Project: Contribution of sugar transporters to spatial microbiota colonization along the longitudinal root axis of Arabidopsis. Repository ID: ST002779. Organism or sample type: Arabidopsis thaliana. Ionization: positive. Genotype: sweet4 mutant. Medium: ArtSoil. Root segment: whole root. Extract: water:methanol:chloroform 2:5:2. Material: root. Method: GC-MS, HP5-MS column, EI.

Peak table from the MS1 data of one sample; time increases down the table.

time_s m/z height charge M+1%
938 70.1 8.8e3 - -
938 173.1 8.6e3 - -
938 227.1 8.6e3 1 27
938 157.1 8.4e3 - -
938 188.1 8.2e3 - -
938 112.1 7.5e3 - -
938 199.1 6.8e3 1 23
938 93.0 6.6e3 - -
938 107.0 6.2e3 - -
938 213.1 6.2e3 1 25
938 115.0 6.2e3 - -
938 241.1 6.1e3 - -
938 283.2 5.7e3 1 28
938 96.1 5.4e3 - -
938 121.0 5.4e3 - -
938 230.1 5.4e3 - -
938 331.1 5.1e3 - -
938 91.0 4.8e3 - -
938 82.1 4.8e3 - -
938 327.2 4.7e3 - -
938 255.1 4.4e3 - -
938 182.1 3.6e3 - -
938 113.0 3.5e3 - -
938 88.0 3.2e3 - -
938 110.0 3.1e3 - -
938 209.1 3.0e3 - -
938 311.2 2.9e3 - -
938 139.0 2.9e3 - -
938 141.0 2.8e3 - -
938 168.1 2.6e3 - -
938 190.0 2.3e3 - -
938 156.0 2.3e3 - -
938 167.0 2.2e3 - -
938 242.1 1.9e3 - -
938 183.0 1.9e3 - -
938 196.1 1.8e3 - -
938 271.2 1.5e4 1 29
938 204.1 1.4e4 - -
938 169.1 1.0e4 1 20
938 215.1 8.1e3 - -
938 191.0 8.0e3 - -
938 189.1 7.2e3 - -
938 216.1 6.4e3 - -
938 258.1 5.7e3 - -
938 125.1 5.0e3 - -
938 155.0 3.8e3 - -
938 206.1 2.5e3 - -
938 158.0 2.1e3 - -
938 231.1 5.1e3 - -
938 259.1 3.9e3 - -
938 332.1 3.1e3 - -
938 162.0 3.0e3 - -
938 175.0 2.6e3 - -
938 220.0 2.3e3 - -
942 292.1 1.0e4 1 33
942 319.1 8.6e3 1 33
942 277.1 2.9e3 - -
942 335.1 2.3e3 1 24
942 305.1 1.0e4 - -
942 333.1 1.0e4 - -
942 306.1 3.9e3 - -
942 334.1 3.9e3 - -
942 359.1 2.5e3 1 37
942 318.1 2.0e3 - -
943 201.1 2.5e3 - -
944 234.0 5.3e3 1 23
944 264.0 3.0e3 - -
947 144.0 2.7e3 - -
947 232.0 2.4e3 - -
952 289.1 2.7e3 - -
953 128.0 4.9e3 - -
953 156.0 1.5e4 - -
953 354.1 1.1e4 1 31
953 155.0 7.7e3 - -
953 326.1 2.2e3 - -
955 292.1 3.2e3 - -
955 333.1 6.3e3 - -
956 116.0 8.0e3 - -
956 132.0 4.9e3 - -
956 70.0 3.2e3 - -
956 101.0 1.0e4 - -
956 173.0 7.9e3 - -
956 188.0 5.6e3 - -
956 99.0 3.8e3 - -
956 242.1 2.5e3 - -
956 285.0 2.4e3 - -
956 359.1 1.5e4 1 32
956 374.2 1.2e4 1 33
956 171.0 7.6e3 - -
956 174.0 4.2e3 - -
956 71.0 3.0e3 - -
957 172.0 5.3e3 - -
957 86.0 2.3e3 - -
959 114.0 2.1e3 - -
960 215.0 5.0e3 - -
960 130.0 1.3e4 - -
960 213.1 6.9e3 - -
960 102.0 4.7e3 - -
960 144.0 3.3e3 - -
960 214.0 2.4e3 - -
960 93.0 1.8e3 - -
960 227.0 1.6e4 1 25
960 257.1 1.2e4 - -
960 186.0 1.0e4 - -
960 202.0 9.1e3 - -
960 232.1 6.6e3 - -
960 84.0 5.9e3 - -
960 115.0 5.6e3 - -
960 128.0 4.4e3 - -
960 170.0 4.4e3 - -
960 185.0 4.4e3 - -
960 156.0 4.2e3 - -
960 141.0 2.8e3 - -
960 200.0 2.7e3 - -
960 211.0 2.2e3 - -
960 88.0 1.8e3 - -
960 158.0 6.9e3 - -
960 383.1 5.2e3 1 35
960 142.0 4.7e3 - -
960 216.1 4.3e3 - -
960 241.0 2.9e3 - -
960 108.0 2.0e3 - -
961 85.0 3.0e3 - -
961 299.0 2.2e3 1 29
961 187.0 5.0e3 - -
961 437.2 1.7e4 1 41
962 410.1 1.9e3 1 38
963 309.1 7.4e3 1 33
963 382.2 1.9e3 - -
964 338.1 2.5e3 - -
964 278.1 4.3e3 - -
965 261.1 1.0e4 - -
965 264.0 3.3e3 - -
965 106.0 2.9e3 - -
965 279.1 2.5e3 - -
965 248.1 9.6e3 - -
965 303.1 3.2e3 - -
965 251.0 2.7e3 1 29
965 336.1 1.9e3 - -
965 277.1 1.1e4 - -
965 91.0 7.4e3 - -
965 347.1 4.6e3 - -
965 346.1 3.0e3 - -
965 376.1 2.8e3 - -
965 273.1 1.1e4 1 27
965 351.1 1.0e4 1 33
965 233.1 8.9e3 1 27
965 291.1 8.5e3 - -
965 263.1 7.2e3 - -
965 334.1 6.0e3 - -
965 466.2 4.6e3 1 39
965 287.1 4.3e3 - -
965 119.0 1.0e4 - -
965 250.1 5.1e3 - -
965 150.0 4.1e3 - -
965 365.1 4.0e3 1 21
965 453.2 3.7e3 1 36
965 335.1 3.6e3 - -
965 292.1 3.1e3 - -
965 377.1 2.4e3 - -
966 175.0 4.1e3 - -
966 135.0 3.8e3 - -
966 255.0 3.3e3 - -
966 157.0 1.6e4 - -
966 249.1 1.6e4 - -
966 306.1 1.2e4 - -
966 230.1 7.4e3 - -
966 345.1 7.2e3 - -
966 145.0 7.0e3 - -
966 247.0 5.5e3 - -
966 113.0 3.4e3 - -
966 293.1 3.3e3 - -
966 265.0 2.5e3 1 26
966 325.1 2.3e3 - -
966 235.0 2.1e3 - -
966 229.1 1.5e4 - -
966 321.1 1.3e4 - -
966 143.0 1.3e4 - -
966 221.1 1.2e4 - -
966 203.1 1.0e4 - -
966 163.0 1.0e4 1 19
966 190.0 6.5e3 - -
966 161.0 4.3e3 - -
966 451.2 4.3e3 1 45
966 177.0 4.2e3 - -
966 183.0 2.8e3 - -
966 201.0 2.8e3 - -
966 318.1 2.8e3 - -
966 109.0 2.6e3 - -
966 227.0 2.2e3 - -
966 111.0 2.2e3 - -
966 128.0 2.0e3 - -
966 435.2 1.9e3 - -
966 231.1 1.5e4 - -
966 220.1 1.5e4 - -
966 332.1 9.1e3 - -
966 155.0 5.8e3 - -
966 333.1 5.6e3 - -
966 89.0 5.6e3 - -
966 241.1 4.0e3 - -
